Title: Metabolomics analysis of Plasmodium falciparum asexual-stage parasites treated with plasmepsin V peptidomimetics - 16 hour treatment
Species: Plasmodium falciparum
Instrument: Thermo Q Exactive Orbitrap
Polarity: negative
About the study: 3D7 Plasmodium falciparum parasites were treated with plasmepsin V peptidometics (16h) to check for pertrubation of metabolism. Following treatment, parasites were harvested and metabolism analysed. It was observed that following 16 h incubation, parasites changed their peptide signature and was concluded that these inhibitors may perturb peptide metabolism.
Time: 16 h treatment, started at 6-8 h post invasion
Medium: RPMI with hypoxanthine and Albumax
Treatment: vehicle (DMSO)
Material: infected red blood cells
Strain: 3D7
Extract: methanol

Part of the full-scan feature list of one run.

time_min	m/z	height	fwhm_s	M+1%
12.60	275.068	9.4e4	15	-
12.60	312.953	7.2e4	17	-
12.63	245.043	1.8e5	14	-
12.63	587.367	9.4e4	15	40
12.66	224.999	1.2e5	16	-
12.66	220.119	5.9e4	16	-
12.68	141.017	8.5e4	15	-
12.69	185.007	9.1e4	17	-
12.71	101.024	2.7e5	17	-
12.71	363.154	1.4e5	12	19
12.71	151.061	1.1e5	16	-
12.71	472.089	1.0e5	15	-
12.71	326.063	8.0e4	12	-
12.71	321.096	6.6e4	13	-
12.71	233.103	5.6e4	185	-
12.71	572.080	5.2e4	14	-
12.74	341.172	1.8e5	12	20
12.74	171.139	5.7e4	182	-
12.74	212.057	5.3e4	35	-
12.76	149.046	1.3e5	15	-
12.77	453.335	1.7e5	148	-
12.77	427.086	1.3e5	14	-
12.77	119.050	6.3e4	121	-
12.77	193.072	5.1e4	15	-
12.79	632.402	1.9e5	15	34
12.79	391.155	1.9e5	16	22
12.79	161.046	1.3e5	48	-
12.79	199.001	6.7e4	14	-
12.79	382.112	6.6e4	12	-
12.81	236.024	2.0e5	17	11
12.81	341.989	1.5e5	22	-
12.81	413.137	1.0e5	19	31
12.81	467.079	7.0e4	12	26
12.82	405.105	2.6e5	14	25
12.82	631.394	2.0e5	15	-
12.82	301.996	2.0e5	18	-
12.82	421.074	8.3e4	14	12
12.82	858.573	6.8e4	13	58
12.82	399.095	6.6e4	11	-
12.82	527.035	5.7e4	15	32
